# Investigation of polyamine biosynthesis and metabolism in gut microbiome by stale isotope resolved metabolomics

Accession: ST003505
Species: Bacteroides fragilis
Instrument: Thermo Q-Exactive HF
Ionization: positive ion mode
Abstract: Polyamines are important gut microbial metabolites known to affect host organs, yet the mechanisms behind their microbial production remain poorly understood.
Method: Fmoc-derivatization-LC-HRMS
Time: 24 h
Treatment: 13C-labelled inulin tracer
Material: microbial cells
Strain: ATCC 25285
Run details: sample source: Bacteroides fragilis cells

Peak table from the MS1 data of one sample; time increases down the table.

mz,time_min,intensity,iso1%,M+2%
430.2435,13.71,5.5e6,-,-
382.3033,13.71,3.9e6,19,-
282.2607,13.71,3.1e6,-,-
497.2876,13.71,2.8e6,31,-
459.3315,13.71,2.2e6,29,-
282.2938,13.71,2.1e6,-,-
247.2420,13.71,2.1e6,-,-
508.3789,13.71,1.9e6,-,-
97.8213,13.71,1.8e6,-,-
431.2371,13.71,1.5e6,-,-
585.8831,13.71,8.3e5,-,-
190.0500,13.72,3.8e6,-,-
282.2974,13.72,3.4e6,-,-
118.0865,13.72,3.3e6,-,-
239.2370,13.72,2.6e6,-,-
418.2436,13.72,2.4e6,-,-
584.3830,13.72,2.2e6,68,-
685.4355,13.72,2.1e6,38,-
339.2894,13.72,2.0e6,20,-
304.8721,13.72,1.9e6,-,-
399.3103,13.72,1.6e6,-,-
388.2439,13.72,1.5e6,46,-
439.7576,13.72,1.5e6,73,-
393.5350,13.72,1.5e6,-,-
389.0522,13.72,1.4e6,-,-
149.0305,13.72,1.4e6,-,-
389.2444,13.72,1.4e6,-,-
168.0373,13.72,1.4e6,-,-
285.2424,13.72,1.2e6,-,-
307.2268,13.72,1.1e6,-,-
167.1292,13.72,1.0e6,-,-
386.3501,13.72,1.0e6,-,-
134.0602,13.72,1.0e6,-,-
621.3103,13.72,1.0e6,-,-
280.9106,13.72,1.0e6,-,-
390.7489,13.72,9.5e5,-,-
283.6577,13.72,9.3e5,-,-
358.2439,13.72,9.1e5,-,-
434.3264,13.72,9.0e5,-,-
192.1244,13.72,8.8e5,-,-
165.1136,13.73,1.2e6,-,-
553.3866,13.73,9.3e5,-,-
179.0927,13.74,1.1e6,-,-
110.0716,13.75,5.2e6,-,-
112.0872,13.75,3.4e6,-,-
122.0715,13.75,2.5e6,7,-
177.1136,13.75,7.8e5,-,-
531.4079,13.76,3.3e6,-,-
585.3826,13.76,1.0e6,-,-
123.0793,13.78,4.7e6,-,-
81.0453,13.78,2.1e6,-,-
82.0531,13.78,1.4e6,-,-
125.0905,13.78,1.1e6,-,-
83.0610,13.82,7.5e6,-,-
87.0922,13.82,4.3e6,7,-
111.0920,13.82,4.0e6,-,-
126.1028,13.82,3.7e6,-,-
97.0765,13.82,3.3e6,-,-
128.1184,13.82,2.7e6,-,-
153.1136,13.82,2.5e6,-,-
297.2789,13.82,8.3e5,-,-
85.0766,13.87,7.9e6,-,-
568.5664,13.89,2.6e6,38,8
427.2516,13.89,2.6e6,-,-
449.3413,13.89,2.5e6,-,-
355.3405,13.89,1.5e6,13,-
532.4113,13.89,1.2e6,-,-
376.3187,13.89,9.7e5,-,-
83.0610,13.90,7.5e6,-,-
99.0558,13.90,1.8e6,-,-
270.2792,13.90,9.6e5,26,-
354.3365,13.92,5.4e6,-,-
371.3156,13.92,1.1e6,-,-
582.4730,13.93,1.6e6,-,-
428.2533,13.93,9.3e5,-,-
99.5127,13.95,1.3e6,-,-
336.3261,13.96,4.8e6,25,-
200.2010,13.96,4.8e6,14,4
295.2269,13.96,1.9e6,-,-
422.2689,13.96,1.4e6,-,-
111.0206,13.97,2.8e6,-,-
122.0715,13.98,2.2e6,-,-
123.0793,13.99,4.9e6,9,-
82.0531,13.99,1.5e6,-,-
81.0453,14.00,3.0e6,-,-
163.0979,14.00,2.4e6,11,-
85.0402,14.00,2.1e6,-,-
140.0819,14.00,2.1e6,-,-
113.0713,14.00,1.3e6,-,-
389.1536,14.01,5.0e6,27,5
509.3451,14.01,1.0e6,-,-
812.3690,14.02,6.4e6,61,21
450.3444,14.02,8.5e5,-,-
308.2947,14.03,3.9e6,21,-
81.0453,14.04,2.6e6,-,-
312.3260,14.07,5.7e6,-,-
110.0716,14.07,5.7e6,-,-
111.0920,14.07,4.0e6,8,-
101.0714,14.07,3.1e6,-,-
122.0715,14.07,3.0e6,-,-
126.1027,14.07,2.9e6,-,-
834.3510,14.07,1.8e6,54,19
151.0979,14.07,1.8e6,-,-
98.0718,14.07,1.7e6,-,-
155.1291,14.07,1.6e6,-,-
138.1026,14.07,1.4e6,-,-
136.0870,14.07,1.4e6,-,-
411.3621,14.07,1.3e6,36,-
149.0822,14.07,1.2e6,-,-
99.0921,14.07,1.0e6,-,-
109.0764,14.07,8.9e5,-,-
95.0609,14.07,8.4e5,-,-
140.1182,14.07,8.3e5,-,-
137.0822,14.07,8.0e5,-,-
190.1088,14.07,7.9e5,-,-
110.0203,14.09,1.7e6,-,-
556.2242,14.11,3.1e6,40,-
121.0650,14.11,2.2e6,-,-
166.0863,14.11,2.2e6,-,-
325.1910,14.11,2.1e6,18,-
129.1024,14.11,1.8e6,-,-
369.3486,14.11,1.7e6,-,-
132.1020,14.11,1.5e6,-,-
555.2253,14.11,1.5e6,-,-
351.1703,14.11,1.5e6,-,-
178.0778,14.11,1.4e6,19,-
427.1653,14.11,1.3e6,25,-
182.0813,14.11,1.2e6,-,-
337.1548,14.11,1.2e6,-,-
105.0703,14.11,9.9e5,-,-
600.2127,14.11,8.4e5,-,-
311.1752,14.11,8.4e5,21,-
130.1592,14.15,4.3e6,-,-
110.0203,14.15,1.8e6,-,-
313.3294,14.15,1.4e6,-,-
111.0920,14.16,2.5e6,-,-
332.2950,14.16,2.1e6,28,-
372.3477,14.16,8.1e5,-,-
111.0207,14.18,2.4e6,-,-
98.5125,14.19,2.8e6,-,-
282.2216,14.20,2.4e6,25,-
139.9879,14.20,2.2e6,-,-
273.2577,14.20,1.4e6,27,-
110.0716,14.22,5.7e6,-,-
97.0765,14.22,3.8e6,-,-
87.0922,14.22,3.2e6,-,-
112.0872,14.22,3.0e6,5,-
136.0870,14.22,1.6e6,-,-
118.0865,14.22,1.6e6,-,-
138.1026,14.22,1.3e6,-,-
167.1291,14.22,8.0e5,-,-
190.1087,14.22,7.8e5,-,-
553.3895,14.24,8.1e5,-,-
523.3610,14.25,1.3e6,-,-
569.2410,14.27,6.0e6,35,-
556.2243,14.27,3.4e6,-,-
118.0865,14.27,2.7e6,-,-
369.3480,14.27,2.7e6,27,-
103.0870,14.27,2.7e6,-,-
325.1913,14.27,2.3e6,-,-
256.2634,14.27,2.2e6,-,-
121.0651,14.27,2.2e6,-,-
129.1024,14.27,1.9e6,-,-
166.0864,14.27,1.6e6,-,-
351.1706,14.27,1.4e6,-,-
585.2148,14.27,1.3e6,51,-
337.1547,14.27,1.3e6,-,-
114.1029,14.27,1.2e6,-,-
311.1751,14.27,1.1e6,-,-
270.2791,14.27,1.0e6,-,-
217.1197,14.27,9.6e5,-,-
254.2115,14.27,8.7e5,-,-
169.1085,14.27,8.4e5,-,-
110.0716,14.28,4.9e6,-,-
111.0920,14.28,3.8e6,-,-
81.0453,14.28,3.2e6,-,-
122.0715,14.28,3.0e6,-,-
126.1028,14.28,2.9e6,-,-
101.0714,14.28,2.9e6,-,-
153.1135,14.28,2.3e6,-,-
151.0979,14.28,2.1e6,-,-
98.0717,14.28,1.8e6,-,-
128.1184,14.28,1.7e6,-,-
155.1292,14.28,1.4e6,-,-
304.8730,14.28,1.3e6,-,-
115.0869,14.28,1.1e6,-,-
99.0921,14.28,9.7e5,-,-
142.0976,14.28,7.8e5,-,-
130.1592,14.29,4.3e6,-,-
95.0609,14.29,1.0e6,-,-
76.0399,14.29,9.5e5,-,-
137.0822,14.29,8.9e5,-,-
207.1592,14.29,8.8e5,-,-
338.3604,14.30,2.7e6,-,-
99.0557,14.31,2.8e6,-,-
85.0402,14.31,1.9e6,-,-
179.0926,14.31,1.1e6,-,-
300.2899,14.33,1.9e6,-,-
244.1908,14.35,7.2e6,15,-
338.3225,14.35,4.9e6,20,-
338.3793,14.35,1.5e6,-,-
723.6606,14.35,1.5e6,44,-
170.1540,14.35,9.0e5,-,-
711.3212,14.35,8.6e5,-,-
208.1697,14.36,8.2e6,13,-
209.1537,14.36,8.0e6,14,-
191.1431,14.36,5.7e6,13,-
198.1853,14.36,5.4e6,11,-
173.1326,14.36,5.3e6,15,-
338.3171,14.36,4.7e6,27,-
99.0557,14.36,3.1e6,-,-
84.5840,14.36,2.5e6,-,-
113.0712,14.36,2.5e6,-,-
424.2820,14.36,2.5e6,30,-
322.3189,14.36,2.2e6,-,-
163.1481,14.36,2.2e6,14,-
338.3726,14.36,2.0e6,-,-
250.1779,14.36,1.4e6,20,-
193.1587,14.36,1.2e6,-,-
368.3164,14.36,1.2e6,-,-
181.1588,14.36,1.1e6,-,-
118.0654,14.36,1.1e6,-,-
95.0860,14.36,1.1e6,-,-
211.1693,14.36,1.0e6,-,-
266.2479,14.36,8.4e5,-,-
338.3033,14.37,1.1e6,-,-
254.2477,14.37,9.0e5,-,-
175.1482,14.38,1.1e6,-,-
338.6954,14.39,1.1e6,25,-
81.0453,14.40,3.6e6,-,-
82.0531,14.40,3.0e6,-,-
140.0819,14.40,2.2e6,-,-
75.0738,14.46,2.1e6,-,-
534.2472,14.46,1.5e6,-,-
140.0819,14.47,2.3e6,-,-
75.0751,14.47,1.4e6,-,-
360.3232,14.47,1.2e6,-,-
75.1852,14.47,9.9e5,-,-
685.4353,14.49,3.8e6,47,16
303.3042,14.49,1.1e6,-,-
341.3515,14.50,2.0e6,-,-
336.5467,14.50,1.2e6,-,-
533.2434,14.51,4.2e6,-,-
549.2655,14.51,9.2e5,-,-
338.3858,14.51,7.9e5,-,-
304.8684,14.53,8.3e5,-,-
98.5125,14.55,3.0e6,-,-
112.0182,14.55,1.7e6,-,-
254.2115,14.55,1.1e6,-,-
240.2322,14.55,1.0e6,-,-
328.3205,14.55,9.7e5,-,-
182.9852,14.55,8.0e5,-,-
256.2269,14.55,7.8e5,-,-
304.8754,14.56,7.8e5,-,-
81.0453,14.57,3.4e6,-,-
87.0922,14.57,2.4e6,-,-
338.3034,14.59,9.2e5,-,-
83.0609,14.61,7.9e6,-,-
130.1591,14.62,3.9e6,-,-
258.2427,14.62,3.3e6,-,-
110.0203,14.62,2.5e6,-,-
237.6606,14.62,8.9e5,-,-
558.5093,14.62,8.1e5,-,-
111.0205,14.63,4.4e6,-,-
338.3605,14.63,2.4e6,28,-
502.2923,14.64,9.3e5,-,-
480.3108,14.65,4.1e6,34,13
113.0712,14.65,1.7e6,-,-
128.1184,14.65,1.6e6,-,-
671.6446,14.65,8.0e5,41,-
123.0793,14.67,5.0e6,-,-
569.2409,14.69,5.6e6,-,-
555.2253,14.69,2.8e6,-,-
556.2266,14.69,1.7e6,-,-
585.2145,14.69,1.5e6,48,-
325.1912,14.69,1.3e6,-,-
571.1991,14.69,9.6e5,-,-
95.0860,14.72,1.4e6,-,-
723.6606,14.72,1.4e6,50,-
245.1747,14.72,1.1e6,-,-
292.2827,14.72,9.6e5,-,-
109.1014,14.72,9.4e5,-,-
209.1537,14.73,6.4e6,14,-
198.1853,14.73,5.6e6,14,-
173.1325,14.73,4.1e6,15,-
191.1430,14.73,4.0e6,13,-
98.5124,14.73,3.4e6,-,-
193.1588,14.73,3.1e6,15,-
181.1587,14.73,2.7e6,14,-
163.1481,14.73,2.6e6,15,-
110.0203,14.73,2.2e6,-,-
175.1482,14.73,2.1e6,17,-
211.1693,14.73,2.1e6,18,-
250.1778,14.73,2.1e6,19,-
338.3603,14.73,1.4e6,-,-
118.0654,14.73,1.0e6,-,-
91.0547,14.73,8.9e5,-,-
208.1696,14.74,6.0e6,12,-
408.3083,14.75,8.6e6,24,4
291.2794,14.75,4.7e6,-,-
424.2821,14.75,2.8e6,26,-
122.0715,14.75,2.1e6,-,-
113.0712,14.75,1.4e6,-,-
221.1751,14.75,1.2e6,-,-
266.1727,14.75,1.1e6,-,-
708.5106,14.76,1.1e6,39,-
481.2843,14.76,9.4e5,-,-
304.8740,14.76,8.6e5,-,-
370.3314,14.76,8.0e5,-,-
123.0793,14.77,7.1e6,-,-
82.0531,14.77,2.2e6,-,-
256.2635,14.79,7.4e6,18,7
478.3316,14.79,2.5e6,31,-
455.3342,14.80,2.8e6,-,-
369.3515,14.80,2.2e6,-,-
495.3582,14.80,1.2e6,40,-
300.2532,14.80,1.1e6,-,-
460.2747,14.80,9.0e5,-,-
500.3134,14.80,8.9e5,-,-
269.2838,14.80,8.4e5,-,-
415.3418,14.82,2.3e6,24,-
474.2406,14.83,3.3e6,-,-
456.3376,14.83,7.9e5,-,-
178.0777,14.84,1.3e6,-,-
137.0822,14.84,1.1e6,-,-
459.3021,14.85,7.0e6,-,-
458.2667,14.85,6.5e6,29,-
453.3111,14.85,6.2e6,33,12
118.0865,14.85,4.4e6,-,-
335.3138,14.85,3.2e6,-,-
545.3431,14.85,3.1e6,-,-
526.3712,14.85,2.8e6,-,-
560.5432,14.85,2.4e6,-,-
653.4409,14.85,2.2e6,-,-
368.3886,14.85,2.1e6,-,-
341.2685,14.85,1.0e6,29,-
450.3789,14.85,8.6e5,-,-
566.5701,14.85,8.3e5,-,-
258.2064,14.86,4.9e6,20,7
502.3445,14.86,1.9e6,-,-
397.2155,14.86,1.2e6,29,-
475.2439,14.86,1.1e6,-,-
393.2197,14.87,2.4e6,26,-
671.4708,14.88,1.1e6,-,-
395.2202,14.89,3.3e6,25,-
344.2795,14.89,3.1e6,-,-
706.4957,14.89,2.1e6,54,-
140.0682,14.89,1.3e6,-,-
346.2861,14.89,9.8e5,-,-
559.5398,14.90,4.7e6,-,-
578.5119,14.90,4.0e6,33,22
282.2792,14.90,3.2e6,29,-
122.0715,14.90,3.1e6,-,-
546.3465,14.90,2.7e6,35,-
460.3055,14.90,2.2e6,-,-
476.3289,14.90,2.0e6,36,-
565.5665,14.90,1.7e6,-,-
345.2829,14.90,1.3e6,-,-
562.3204,14.90,1.2e6,30,-
192.1244,14.90,1.2e6,-,-
404.3159,14.90,1.1e6,35,-
542.3265,14.90,9.0e5,36,-
333.3515,14.90,8.8e5,-,-
594.4857,14.90,8.7e5,-,-
121.0651,14.90,7.8e5,-,-
544.3398,14.90,8.2e6,-,-
560.3136,14.90,3.7e6,41,-
670.4675,14.90,2.8e6,-,-
556.4910,14.90,1.4e6,44,-
326.2690,14.90,1.3e6,-,-
680.4802,14.90,1.3e6,-,-
304.3031,14.90,1.2e6,-,-
582.5819,14.90,8.0e5,60,-
123.0793,14.91,7.7e6,9,4
85.0402,14.91,1.9e6,-,-
239.2369,14.91,1.5e6,-,-
112.0872,14.92,3.8e6,-,-
126.1028,14.92,3.7e6,-,-
87.0922,14.92,3.4e6,-,-
128.1184,14.92,2.2e6,-,-
113.0712,14.92,1.7e6,-,-
128.0820,14.92,8.9e5,-,-
110.0716,14.94,6.9e6,-,-
163.0978,14.94,3.2e6,-,-
101.0714,14.94,2.9e6,-,-
99.0557,14.94,2.8e6,-,-
151.0979,14.94,2.6e6,-,-
153.1135,14.94,2.4e6,-,-
341.3160,14.94,2.4e6,20,-
140.0819,14.94,2.3e6,-,-
98.0717,14.94,2.0e6,-,-
138.1026,14.94,1.6e6,-,-
165.1136,14.94,1.6e6,-,-
99.0921,14.94,1.4e6,-,-
155.1291,14.94,1.4e6,-,-
167.1292,14.94,1.2e6,-,-
114.1029,14.94,1.0e6,-,-
190.1088,14.94,1.0e6,-,-
142.0975,14.94,9.9e5,-,-
140.1183,14.94,9.5e5,-,-
